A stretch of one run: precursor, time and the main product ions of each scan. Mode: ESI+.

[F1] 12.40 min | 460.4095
[
- (140.1346 11)
- (209.0990 2)
- (227.2485 2)
- (235.2881 1)
- (321.2859 29)
- (322.2576 2)
- (348.3154 100)
- (349.3094 8)
- (425.2810 1)
- (442.3148 3)
- (443.3596 6)
]

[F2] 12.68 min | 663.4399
[
- (551.4678 2)
- (603.4843 64)
- (607.4615 11)
- (646.4583 100)
- (647.0787 3)
- (655.0669 3)
]

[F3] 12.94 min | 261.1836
[
- (121.1527 4)
- (135.0605 9)
- (139.1630 6)
- (149.0978 20)
- (163.1919 10)
- (173.1536 3)
- (175.1227 6)
- (177.1001 38)
- (187.1184 12)
- (189.2384 4)
- (191.1419 100)
- (201.1890 7)
- (203.1203 14)
- (205.1728 23)
- (215.1422 7)
- (217.2505 6)
- (219.2559 4)
- (225.2536 4)
- (230.2438 4)
- (233.2168 7)
- (243.2134 97)
- (244.2370 3)
]

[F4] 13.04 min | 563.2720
[
- (113.8425 16)
- (132.8931 16)
- (133.0849 32)
- (136.0516 41)
- (140.1403 17)
- (146.8321 19)
- (163.0706 19)
- (189.8712 18)
- (227.2004 45)
- (249.1761 20)
- (277.1090 22)
- (281.0295 17)
- (343.8521 20)
- (382.6964 22)
- (411.1201 17)
- (433.9448 17)
- (450.3414 100)
- (451.3022 22)
- (451.3372 26)
]

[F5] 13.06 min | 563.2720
[
- (227.2280 24)
- (300.3407 13)
- (423.3767 7)
- (435.3867 7)
- (450.3383 42)
- (451.3727 30)
- (475.3105 8)
- (489.2677 8)
- (500.5304 9)
- (503.4380 20)
- (505.2549 29)
- (517.4659 19)
- (518.2831 24)
- (527.2520 18)
- (528.3098 17)
- (533.3726 8)
- (534.2007 7)
- (545.3248 100)
- (546.4341 29)
- (551.8572 10)
- (554.6457 35)
- (555.3770 9)
]

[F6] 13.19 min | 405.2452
[
- (135.0660 1)
- (155.1170 2)
- (169.1330 14)
- (170.1408 51)
- (219.1236 2)
- (220.1069 1)
- (291.1932 11)
- (303.1803 100)
- (321.1909 8)
- (375.2500 56)
]

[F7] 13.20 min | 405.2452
[
- (169.1511 7)
- (170.1230 20)
- (303.1725 100)
- (331.2321 2)
- (375.2765 84)
- (387.2852 4)
]

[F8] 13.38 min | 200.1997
[
- (56.9377 5)
- (98.0947 7)
- (99.1185 3)
- (102.0952 64)
- (111.1476 14)
- (114.0077 10)
- (126.0993 2)
- (127.1397 3)
- (130.1501 20)
- (139.1194 2)
- (140.0529 10)
- (147.1703 18)
- (154.1777 12)
- (157.0614 2)
- (158.2080 10)
- (159.1316 15)
- (166.1277 3)
- (168.2095 4)
- (172.2137 9)
- (183.1260 100)
- (197.1078 4)
]

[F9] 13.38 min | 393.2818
[
- (123.1164 3)
- (135.0796 4)
- (149.0592 11)
- (207.1114 4)
- (208.1144 3)
- (225.1097 4)
- (271.1321 11)
- (291.1860 4)
- (306.1794 9)
- (307.1834 40)
- (308.1853 79)
- (309.1878 100)
- (333.2383 32)
- (337.0224 19)
- (361.9877 4)
- (365.2442 4)
- (375.2459 24)
- (378.4641 3)
- (390.7755 3)
]

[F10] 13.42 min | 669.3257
[
- (295.2621 49)
- (340.0387 23)
- (371.2257 7)
- (463.5482 9)
- (557.2615 10)
- (562.9339 7)
- (569.2507 100)
- (569.9758 33)
- (593.3924 8)
- (595.3486 7)
- (609.4108 14)
- (611.4195 15)
- (613.2608 33)
- (621.2485 12)
- (623.2404 13)
- (624.5308 18)
- (634.4119 12)
- (639.4432 9)
- (651.3746 56)
- (652.4086 88)
- (660.3801 30)
- (661.2692 10)
]

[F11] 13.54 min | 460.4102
[
- (140.1621 13)
- (227.2283 9)
- (235.2565 3)
- (239.2634 3)
- (321.2764 30)
- (330.3270 4)
- (331.2209 3)
- (339.2244 4)
- (348.3293 100)
- (349.2920 13)
- (397.4047 7)
- (400.3433 3)
- (403.0878 7)
- (404.1880 14)
- (407.2862 10)
- (415.2614 10)
- (424.3066 3)
- (425.3439 6)
- (442.3823 30)
- (443.3715 81)
- (444.3231 5)
- (451.8040 3)
]

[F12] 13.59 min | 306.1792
[
- (91.0536 6)
- (92.0569 3)
- (212.2366 5)
- (213.2400 10)
- (214.2433 1)
- (222.1230 13)
- (223.1071 7)
- (250.1173 1)
- (306.1801 100)
]

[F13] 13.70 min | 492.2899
[
- (209.1479 9)
- (341.1899 7)
- (362.3182 8)
- (363.3552 9)
- (364.2419 7)
- (379.3058 92)
- (380.3194 55)
- (386.3684 6)
- (390.2955 8)
- (391.3214 11)
- (392.6871 16)
- (405.2642 73)
- (429.3416 7)
- (432.4505 7)
- (433.4368 9)
- (436.3141 7)
- (447.1114 69)
- (456.5337 7)
- (457.3151 9)
- (474.3665 60)
- (475.3289 100)
- (483.7829 55)
]

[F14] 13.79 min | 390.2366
[
- (223.1249 5)
- (306.1890 100)
- (307.1279 18)
- (362.2180 5)
- (372.3386 1)
]

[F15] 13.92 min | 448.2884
[
- (99.1034 1)
- (279.2356 1)
- (289.2883 1)
- (290.2135 2)
- (307.3228 1)
- (308.2317 1)
- (336.3583 1)
- (342.1499 2)
- (348.8768 1)
- (390.2556 100)
- (391.2807 1)
- (393.2600 2)
- (403.3640 2)
- (412.3711 1)
- (430.3993 7)
- (431.2527 5)
- (440.0331 6)
- (448.2880 23)
]

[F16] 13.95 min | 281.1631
[
- (109.1161 4)
- (123.1446 6)
- (137.1427 4)
- (139.1558 3)
- (149.0485 10)
- (150.0111 10)
- (151.0553 15)
- (155.1355 3)
- (165.1459 4)
- (169.1786 5)
- (193.1592 3)
- (197.1302 3)
- (205.0992 26)
- (206.1194 45)
- (207.0645 100)
- (221.2483 3)
- (223.1980 10)
- (225.2393 5)
- (235.2018 12)
- (239.1958 3)
- (245.2221 26)
- (263.2254 79)
]

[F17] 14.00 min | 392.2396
[
- (114.9459 1)
- (234.8365 1)
- (262.1770 4)
- (267.7455 1)
- (289.1773 3)
- (290.1809 10)
- (306.1794 11)
- (307.1834 35)
- (308.1917 63)
- (309.1681 2)
- (339.6585 1)
- (354.3849 1)
- (364.2510 1)
- (374.2422 29)
- (392.2446 100)
]

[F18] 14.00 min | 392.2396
[
- (224.2337 1)
- (225.1542 1)
- (262.2033 2)
- (289.1775 6)
- (290.1830 16)
- (306.1818 6)
- (307.1882 20)
- (308.2036 53)
- (309.1474 9)
- (364.2621 3)
- (374.2599 100)
- (375.0846 4)
]

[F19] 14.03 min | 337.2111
[
- (123.1510 5)
- (125.1475 6)
- (137.1140 4)
- (149.1409 4)
- (177.1530 11)
- (179.1911 5)
- (191.1816 10)
- (193.2151 4)
- (195.1704 5)
- (207.2261 5)
- (209.1487 9)
- (223.1716 4)
- (235.2043 5)
- (249.1373 4)
- (251.2194 7)
- (263.2617 5)
- (277.1828 5)
- (279.2133 4)
- (281.1566 14)
- (301.2851 31)
- (302.2906 7)
- (319.2731 100)
]

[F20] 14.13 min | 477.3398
[
- (97.0638 2)
- (99.0432 2)
- (102.1271 100)
- (121.1005 2)
- (123.0796 4)
- (123.1163 3)
- (137.0946 2)
- (140.1423 2)
- (149.0583 3)
- (271.9838 2)
- (299.9119 2)
- (300.2800 2)
- (364.2562 11)
- (365.2588 3)
- (376.2599 2)
- (389.3281 2)
- (390.1456 2)
- (390.2371 2)
- (417.3060 2)
- (419.3170 4)
- (432.3213 5)
- (459.3415 3)
]

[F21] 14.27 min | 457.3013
[
- (247.1253 2)
- (255.2212 2)
- (313.3042 3)
- (325.3777 2)
- (327.2798 2)
- (355.3371 3)
- (369.1111 2)
- (383.3310 3)
- (387.1696 3)
- (393.4751 2)
- (394.4159 3)
- (397.3924 3)
- (399.2659 100)
- (400.0106 2)
- (401.2720 5)
- (411.3990 2)
- (412.4659 2)
- (421.3436 2)
- (422.2643 2)
- (425.4185 3)
- (439.4007 22)
- (440.3698 9)
]

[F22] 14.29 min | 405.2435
[
- (135.0660 2)
- (151.1220 1)
- (155.1173 3)
- (169.1329 14)
- (170.1407 58)
- (219.1232 3)
- (220.1072 2)
- (247.1180 1)
- (251.1967 2)
- (274.1673 2)
- (291.1930 21)
- (303.1801 100)
- (318.1789 1)
- (321.1908 10)
- (375.2499 61)
]

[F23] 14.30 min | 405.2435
[
- (169.1699 4)
- (170.1518 18)
- (303.1885 100)
- (331.3083 2)
- (375.2424 78)
- (375.9265 2)
- (387.2882 5)
]

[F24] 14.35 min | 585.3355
[
- (123.0879 2)
- (159.0876 3)
- (202.1468 1)
- (216.1302 56)
- (242.1448 1)
- (255.1367 2)
- (298.1772 8)
- (324.2542 2)
- (331.2006 5)
- (371.2432 100)
- (397.2829 3)
- (416.4014 3)
- (453.3148 5)
- (538.4020 9)
- (567.5070 2)
- (568.4310 3)
]

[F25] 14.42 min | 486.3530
[
- (133.1373 5)
- (292.3011 10)
- (315.2119 19)
- (333.2932 4)
- (335.2309 6)
- (336.3939 4)
- (357.2641 4)
- (359.2827 12)
- (360.2927 25)
- (374.3218 9)
- (383.3112 5)
- (393.2273 6)
- (399.3454 13)
- (423.3076 6)
- (427.3538 9)
- (439.3609 4)
- (440.3885 5)
- (441.3444 100)
- (450.5274 4)
- (468.3537 20)
- (469.2829 41)
- (477.7563 20)
]

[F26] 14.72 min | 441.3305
[
- (133.1175 4)
- (177.1552 2)
- (216.1409 3)
- (254.9786 2)
- (291.3004 6)
- (309.3682 2)
- (315.1651 100)
- (315.8241 2)
- (325.3918 2)
- (334.7542 16)
- (348.9359 3)
- (367.2906 4)
- (381.3375 5)
- (383.3863 4)
- (385.3116 4)
- (391.7722 6)
- (395.4150 3)
- (397.4209 2)
- (405.3921 2)
- (423.3323 13)
- (424.4158 6)
- (432.7628 5)
]

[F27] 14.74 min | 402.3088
[
- (318.2401 1)
- (339.3599 2)
- (357.2773 1)
- (367.2972 2)
- (370.1536 1)
- (384.3235 12)
- (385.3111 100)
- (402.3044 18)
]

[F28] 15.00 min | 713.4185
[
- (159.0703 5)
- (166.1189 2)
- (216.1019 100)
- (217.1025 2)
- (242.1098 3)
- (298.1562 54)
- (299.2675 2)
- (367.3270 2)
- (416.2685 13)
- (417.3307 1)
- (459.3616 2)
- (499.3286 90)
- (500.3703 7)
- (525.3800 3)
- (538.4195 7)
- (581.4305 50)
- (582.5012 4)
- (613.3701 4)
- (614.0424 2)
- (695.4158 2)
- (696.4182 3)
- (705.2661 2)
]

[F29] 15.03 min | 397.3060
[
- (149.0281 4)
- (177.1824 3)
- (207.1038 2)
- (219.1527 2)
- (231.1253 2)
- (253.2171 2)
- (257.1125 2)
- (271.1653 100)
- (275.0944 10)
- (285.2557 2)
- (291.1824 2)
- (297.1593 2)
- (309.3384 5)
- (323.2280 3)
- (337.2567 8)
- (339.2228 2)
- (341.1773 5)
- (351.3592 9)
- (355.3036 7)
- (361.2754 6)
- (379.2922 44)
- (380.2786 3)
]

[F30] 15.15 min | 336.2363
[
- (81.0620 2)
- (135.0395 2)
- (147.0722 2)
- (151.1603 3)
- (156.1639 3)
- (170.1831 2)
- (189.2180 2)
- (195.2401 2)
- (196.2218 2)
- (198.2484 3)
- (210.2581 3)
- (221.2784 4)
- (224.2513 3)
- (226.2163 4)
- (252.2493 3)
- (254.2357 4)
- (291.3362 2)
- (292.2140 2)
- (301.2904 37)
- (318.2697 19)
- (319.2878 100)
- (319.9082 4)
]

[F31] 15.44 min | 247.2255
[
- (56.9418 1)
- (107.0784 100)
- (124.1393 15)
- (125.0529 6)
- (135.1136 25)
- (139.1325 1)
- (149.0877 32)
- (151.1105 12)
- (161.1678 2)
- (173.0760 2)
- (177.1540 52)
- (185.2101 4)
- (187.2049 3)
- (189.2211 8)
- (191.1924 77)
- (201.1870 9)
- (202.1000 1)
- (203.2479 7)
- (205.2380 16)
- (219.2736 14)
- (229.1790 76)
- (230.2324 3)
]

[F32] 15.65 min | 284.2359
[
- (95.1096 3)
- (109.1074 4)
- (110.1412 3)
- (123.1598 7)
- (124.0779 4)
- (135.0728 3)
- (137.1009 6)
- (138.1626 3)
- (150.1400 3)
- (182.1772 3)
- (192.2208 3)
- (210.0991 3)
- (223.9576 4)
- (225.1505 3)
- (228.1018 7)
- (229.2157 2)
- (239.2668 7)
- (240.1818 4)
- (242.2025 6)
- (248.2715 27)
- (266.2293 100)
- (267.2545 17)
]

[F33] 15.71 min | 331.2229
[
- (149.1674 4)
- (163.1435 1)
- (191.2060 3)
- (203.1602 2)
- (205.0943 2)
- (209.1890 4)
- (219.1802 2)
- (229.1515 2)
- (233.1093 2)
- (247.2704 3)
- (253.1180 2)
- (261.1460 100)
- (262.2605 2)
- (271.1882 3)
- (273.3018 1)
- (275.2386 4)
- (279.1725 2)
- (285.2461 2)
- (303.2066 7)
- (312.3864 5)
- (313.2824 18)
- (314.3238 2)
]

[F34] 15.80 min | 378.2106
[
- (88.1139 6)
- (111.0792 8)
- (115.1363 12)
- (139.1139 6)
- (140.0142 21)
- (195.1745 6)
- (209.1312 6)
- (227.2252 7)
- (228.2303 18)
- (248.2593 6)
- (277.2732 6)
- (294.2480 6)
- (303.2930 7)
- (304.2438 55)
- (308.2993 6)
- (320.2642 9)
- (332.1926 12)
- (333.3477 15)
- (336.3232 7)
- (350.3625 10)
- (360.2262 100)
- (361.2423 41)
]

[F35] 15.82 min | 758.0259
[
- (227.2352 54)
- (228.1402 25)
- (255.2651 17)
- (340.0353 34)
- (488.4884 12)
- (503.0887 19)
- (635.8508 12)
- (645.5455 16)
- (646.5955 26)
- (649.2645 14)
- (657.9245 100)
- (671.5037 14)
- (672.8380 12)
- (699.4767 11)
- (700.5845 16)
- (713.4514 11)
- (721.7861 11)
- (722.5963 16)
- (723.6986 22)
- (739.8906 27)
- (740.6223 94)
- (741.6209 27)
]

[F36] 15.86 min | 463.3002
[
- (149.1381 4)
- (195.0863 7)
- (209.1147 13)
- (237.2071 4)
- (255.0881 24)
- (351.2940 8)
- (370.6622 10)
- (375.2558 6)
- (376.2801 20)
- (389.3401 6)
- (403.3282 21)
- (405.1919 100)
- (407.3274 8)
- (417.3444 5)
- (418.2949 5)
- (427.3515 7)
- (444.4399 13)
- (445.3257 92)
- (446.1956 22)
- (454.6821 34)
- (455.4013 4)
- (463.3044 89)
]

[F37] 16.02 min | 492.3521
[
- (138.1338 2)
- (362.2937 1)
- (363.3085 3)
- (364.3377 6)
- (379.3536 11)
- (380.2847 16)
- (384.3927 1)
- (392.7271 14)
- (393.3822 2)
- (403.4062 1)
- (405.2515 100)
- (411.2916 1)
- (429.3783 2)
- (436.1365 2)
- (447.3322 5)
- (457.3389 3)
- (473.7992 2)
- (474.4693 13)
- (475.3636 11)
- (483.2696 1)
- (483.8979 11)
- (484.5873 1)
]

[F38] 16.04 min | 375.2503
[
- (217.1838 4)
- (232.1361 3)
- (253.2497 2)
- (255.2421 10)
- (256.2622 4)
- (259.1557 29)
- (274.1610 68)
- (275.1622 2)
- (291.2379 100)
- (292.1881 6)
- (293.1961 3)
- (301.1537 4)
- (315.3373 4)
- (317.2580 19)
- (318.1786 17)
- (319.2134 3)
- (329.2683 3)
- (330.2986 3)
- (331.2426 6)
- (332.2781 2)
- (357.2741 14)
- (358.2730 4)
]

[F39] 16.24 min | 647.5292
[
- (140.1513 4)
- (396.2712 6)
- (414.4555 2)
- (460.5258 4)
- (488.4047 2)
- (508.4122 68)
- (509.3705 3)
- (517.3326 3)
- (526.4386 10)
- (534.5754 5)
- (535.4494 100)
- (536.5046 4)
- (539.2207 2)
- (545.4675 2)
- (547.5096 11)
- (563.4464 3)
- (573.7064 1)
- (589.4725 2)
- (600.5790 38)
- (601.3483 3)
- (629.5806 13)
- (630.5208 6)
]

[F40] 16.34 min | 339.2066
[
- (109.0898 2)
- (123.0334 2)
- (139.0656 1)
- (140.1485 2)
- (149.1743 2)
- (151.1500 4)
- (165.1485 4)
- (195.2154 2)
- (197.2181 1)
- (217.1391 5)
- (265.2365 3)
- (269.1715 2)
- (275.3020 2)
- (279.2340 2)
- (281.2571 2)
- (283.1670 100)
- (283.8068 2)
- (285.2928 2)
- (293.3188 15)
- (303.2929 10)
- (321.2803 96)
- (322.3292 5)
]

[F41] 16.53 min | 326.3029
[
- (183.1084 34)
- (198.2128 2)
- (211.2209 2)
- (213.2553 2)
- (228.1682 2)
- (250.9811 3)
- (252.2487 2)
- (253.3075 2)
- (256.2708 7)
- (267.2961 3)
- (268.2415 2)
- (270.1873 5)
- (273.2889 2)
- (280.1551 2)
- (281.2541 2)
- (284.3505 14)
- (290.2869 3)
- (291.2337 10)
- (298.3177 100)
- (299.3642 4)
- (308.2728 41)
- (309.2415 43)
]

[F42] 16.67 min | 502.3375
[
- (103.0430 2)
- (165.0874 2)
- (191.0650 1)
- (209.1128 6)
- (235.0833 5)
- (253.2018 1)
- (277.2288 3)
- (279.0976 2)
- (297.1157 1)
- (321.1914 3)
- (359.2087 1)
- (361.2928 3)
- (373.1439 76)
- (373.7822 2)
- (484.4327 11)
- (485.3369 100)
- (486.0150 2)
]

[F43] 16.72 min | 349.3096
[
- (95.0848 52)
- (97.0641 29)
- (97.1005 39)
- (107.0485 20)
- (107.0848 24)
- (109.1005 100)
- (111.1162 29)
- (119.0850 22)
- (121.1005 28)
- (123.0800 27)
- (123.1162 74)
- (125.0956 33)
- (127.1110 15)
- (135.1165 26)
- (137.1319 41)
- (149.0591 25)
- (149.1318 40)
- (151.1475 41)
- (163.1478 19)
- (237.1455 23)
- (240.2678 29)
- (349.3055 61)
]

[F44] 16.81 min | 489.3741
[
- (105.0571 7)
- (119.0338 6)
- (140.1213 4)
- (203.1059 3)
- (209.2019 4)
- (229.1028 6)
- (233.1438 3)
- (247.1295 4)
- (265.1875 7)
- (293.0893 15)
- (335.3358 10)
- (362.1816 2)
- (369.2017 13)
- (377.2674 100)
- (378.1574 5)
- (383.1713 17)
- (404.3219 2)
- (417.4496 3)
- (433.2076 4)
- (471.3383 11)
- (472.3539 8)
- (474.2597 9)
]

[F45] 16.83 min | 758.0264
[
- (184.2284 24)
- (255.1719 48)
- (281.1849 21)
- (340.1102 53)
- (419.2533 14)
- (429.1781 19)
- (503.1431 25)
- (639.1649 16)
- (645.5659 21)
- (646.5963 60)
- (671.5736 14)
- (672.7901 12)
- (694.7176 20)
- (697.6512 18)
- (699.6248 25)
- (700.4613 11)
- (721.5703 12)
- (722.5643 100)
- (723.6378 17)
- (739.6014 49)
- (740.7682 98)
- (741.6902 29)
]

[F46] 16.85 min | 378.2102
[
- (99.0253 6)
- (115.0505 12)
- (141.1602 7)
- (151.1632 6)
- (165.1314 6)
- (227.2009 10)
- (304.2834 7)
- (305.2696 7)
- (318.2698 9)
- (319.2171 6)
- (320.3494 8)
- (327.7058 6)
- (332.4126 11)
- (333.3748 25)
- (342.1663 11)
- (343.2772 7)
- (346.4221 11)
- (350.2839 9)
- (354.3220 6)
- (360.2691 100)
- (361.2270 51)
- (363.3415 7)
]

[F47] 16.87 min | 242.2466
[
- (109.0560 7)
- (113.1141 3)
- (115.9358 5)
- (125.0586 5)
- (130.1472 4)
- (139.1321 9)
- (141.1693 5)
- (153.1284 3)
- (168.1130 5)
- (171.1540 6)
- (184.2220 4)
- (189.1955 21)
- (196.1954 5)
- (200.2289 6)
- (201.2206 3)
- (206.1562 15)
- (207.2136 35)
- (210.2317 7)
- (214.1669 6)
- (215.1156 7)
- (224.1956 100)
- (225.2020 49)
]

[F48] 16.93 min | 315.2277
[
- (117.0655 55)
- (133.1102 14)
- (149.1106 26)
- (165.0927 15)
- (175.1801 10)
- (187.1216 9)
- (193.1686 17)
- (203.1854 16)
- (209.1357 14)
- (217.1822 8)
- (227.1904 9)
- (231.1037 21)
- (233.1959 15)
- (241.2257 11)
- (245.2535 18)
- (255.3085 12)
- (257.1001 13)
- (259.1128 45)
- (269.1965 14)
- (287.2258 17)
- (297.2629 100)
- (298.3333 40)
]

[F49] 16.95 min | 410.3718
[
- (123.1500 3)
- (249.2820 3)
- (250.2273 8)
- (268.1773 3)
- (288.2408 8)
- (289.2921 5)
- (334.3780 3)
- (337.3313 3)
- (347.3506 3)
- (350.3484 55)
- (351.3074 5)
- (352.3537 26)
- (364.3936 7)
- (365.3009 10)
- (368.6634 5)
- (369.3087 5)
- (374.4021 7)
- (375.4358 7)
- (382.3107 2)
- (392.3716 100)
- (393.3192 72)
- (402.4519 4)
]

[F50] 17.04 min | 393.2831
[
- (149.0337 2)
- (239.1627 1)
- (249.2119 2)
- (251.2129 2)
- (262.2521 1)
- (263.2006 2)
- (271.1272 3)
- (277.2286 1)
- (281.2345 2)
- (291.1364 1)
- (309.3113 2)
- (319.3415 1)
- (323.2812 3)
- (333.2059 1)
- (335.2154 2)
- (337.2575 4)
- (347.2692 2)
- (348.3310 1)
- (357.3468 2)
- (375.3271 43)
- (376.2757 100)
- (393.2889 12)
]

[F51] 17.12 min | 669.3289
[
- (277.2538 9)
- (295.3180 30)
- (340.0659 22)
- (371.4046 8)
- (557.4421 14)
- (568.2851 7)
- (571.4446 9)
- (581.4472 10)
- (583.1573 7)
- (593.5002 7)
- (595.5052 11)
- (609.5445 11)
- (611.4058 41)
- (613.3195 66)
- (621.4861 15)
- (624.5828 15)
- (633.3499 8)
- (639.4718 33)
- (651.3845 47)
- (652.4260 100)
- (653.3850 7)
- (660.7516 20)
]

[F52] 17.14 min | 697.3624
[
- (323.3841 18)
- (340.0151 6)
- (355.2523 4)
- (411.3405 4)
- (583.0620 3)
- (591.1671 33)
- (592.3092 5)
- (607.5506 4)
- (610.5506 4)
- (613.1700 4)
- (621.3552 5)
- (623.5981 3)
- (637.5367 5)
- (638.6623 6)
- (639.4233 100)
- (640.5282 4)
- (652.3932 3)
- (667.4586 4)
- (669.5976 5)
- (679.3853 18)
- (680.4985 28)
- (688.9412 9)
]

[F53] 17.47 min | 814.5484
[
- (255.1746 25)
- (283.2954 1)
- (340.0670 2)
- (439.8427 2)
- (515.3872 1)
- (559.3784 1)
- (629.5876 17)
- (703.4797 2)
- (753.6115 1)
- (754.6196 2)
- (779.6357 1)
- (797.5000 100)
- (798.5942 2)
- (805.5288 3)
]

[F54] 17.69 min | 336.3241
[
- (95.0849 75)
- (97.1005 46)
- (100.0749 13)
- (107.0849 21)
- (109.1006 58)
- (111.1161 22)
- (114.0907 18)
- (119.0850 15)
- (121.1006 26)
- (123.1162 40)
- (128.1063 17)
- (133.1006 21)
- (135.1163 28)
- (137.1319 20)
- (147.1164 23)
- (149.1319 23)
- (161.1316 22)
- (163.1476 15)
- (175.1473 16)
- (301.2877 68)
- (319.2982 100)
- (336.3207 70)
]

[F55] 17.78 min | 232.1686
[
- (111.0016 10)
- (135.1158 19)
- (136.0186 33)
- (137.1223 7)
- (142.1599 5)
- (148.1704 12)
- (149.1118 8)
- (159.1297 5)
- (162.1473 12)
- (163.1907 14)
- (174.1876 37)
- (175.1466 22)
- (177.1895 9)
- (186.0353 6)
- (188.1670 20)
- (191.0841 9)
- (197.1332 8)
- (204.1697 12)
- (205.1525 31)
- (214.2376 56)
- (215.1895 100)
- (216.2418 13)
]

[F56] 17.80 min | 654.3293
[
- (370.3178 1)
- (547.4472 3)
- (591.5053 1)
- (594.5232 1)
- (597.2448 3)
- (598.2409 13)
- (636.5703 17)
- (637.3217 100)
- (638.2835 1)
- (645.7125 1)
]

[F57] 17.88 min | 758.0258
[
- (152.1273 4)
- (181.7972 3)
- (184.0730 7)
- (211.9686 4)
- (237.1828 4)
- (261.7314 4)
- (275.1914 4)
- (280.0914 4)
- (281.2460 18)
- (282.2508 19)
- (284.0520 5)
- (331.8211 4)
- (332.8351 4)
- (340.0037 100)
- (366.8676 4)
- (571.1445 4)
- (645.5300 6)
- (648.1504 5)
- (691.4744 4)
- (710.4374 4)
- (733.5103 4)
- (734.1918 4)
]

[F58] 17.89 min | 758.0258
[
- (184.0511 4)
- (255.1869 10)
- (281.1855 16)
- (282.2571 5)
- (339.9821 100)
- (429.1339 3)
- (503.2099 5)
- (518.4521 3)
- (533.5067 3)
- (615.2445 2)
- (618.4520 5)
- (645.5175 17)
- (646.5407 18)
- (668.6517 2)
- (699.4579 4)
- (711.6008 4)
- (722.5912 11)
- (723.7209 3)
- (739.7522 14)
- (740.6465 66)
- (741.6250 13)
- (749.5117 3)
]

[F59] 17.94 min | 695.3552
[
- (171.1317 3)
- (283.2784 3)
- (309.3220 3)
- (495.4285 5)
- (526.4205 6)
- (582.4388 3)
- (583.4493 3)
- (595.9534 12)
- (597.5508 3)
- (607.4223 3)
- (608.5286 5)
- (619.4021 3)
- (635.4006 8)
- (637.2928 16)
- (639.4395 7)
- (652.2068 5)
- (665.2063 7)
- (675.2024 3)
- (677.5334 25)
- (678.5236 15)
- (686.6957 100)
- (687.5156 4)
]

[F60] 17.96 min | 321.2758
[
- (123.1606 9)
- (137.1352 7)
- (149.1248 8)
- (151.1414 11)
- (165.0961 6)
- (167.1353 5)
- (181.1105 6)
- (191.1425 6)
- (193.0887 6)
- (195.1271 8)
- (205.2192 6)
- (209.1774 90)
- (219.2130 6)
- (223.1998 8)
- (237.1580 10)
- (247.1741 6)
- (251.2628 9)
- (263.2456 15)
- (265.0895 13)
- (275.2632 8)
- (285.2337 6)
- (303.2532 100)
]

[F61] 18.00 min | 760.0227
[
- (171.1895 8)
- (184.0711 13)
- (227.2317 19)
- (281.2106 5)
- (309.2557 32)
- (339.9643 17)
- (341.9537 19)
- (547.3266 7)
- (603.5429 6)
- (647.6006 15)
- (648.5760 14)
- (675.3516 8)
- (708.1813 7)
- (721.5822 10)
- (725.4548 9)
- (729.2654 7)
- (730.1221 69)
- (741.5936 14)
- (742.7775 35)
- (743.5765 100)
- (750.9681 9)
- (752.0475 97)
]

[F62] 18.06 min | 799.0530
[
- (255.2409 76)
- (256.3204 21)
- (283.1943 20)
- (429.3046 17)
- (460.3918 11)
- (541.4424 10)
- (613.5266 14)
- (659.4423 67)
- (687.6047 16)
- (711.6344 15)
- (736.8254 11)
- (737.6522 13)
- (739.5414 37)
- (741.4104 13)
- (753.4514 41)
- (762.8592 14)
- (763.6040 12)
- (764.4386 10)
- (780.6754 44)
- (781.5389 100)
- (782.5455 45)
- (790.3550 39)
]

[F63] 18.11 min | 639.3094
[
- (181.0255 3)
- (197.0724 1)
- (313.1191 2)
- (337.0225 3)
- (338.0261 3)
- (339.0278 2)
- (369.1813 19)
- (377.0902 3)
- (393.0852 4)
- (394.0885 7)
- (395.0904 6)
- (433.1527 4)
- (470.1198 2)
- (471.1221 2)
- (525.1775 2)
- (526.1823 14)
- (527.1852 30)
- (555.2623 2)
- (582.2441 20)
- (583.2473 100)
- (611.3243 16)
- (639.3126 21)
]

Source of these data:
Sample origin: Homo sapiens
Acquired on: LTQ Orbitrap Velos
Extract: MPLEx chloroform phase (lipids)
Material: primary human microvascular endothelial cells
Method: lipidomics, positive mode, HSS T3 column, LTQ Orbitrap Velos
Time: 36 h
Treatment: icMERS-CoV infection
Study: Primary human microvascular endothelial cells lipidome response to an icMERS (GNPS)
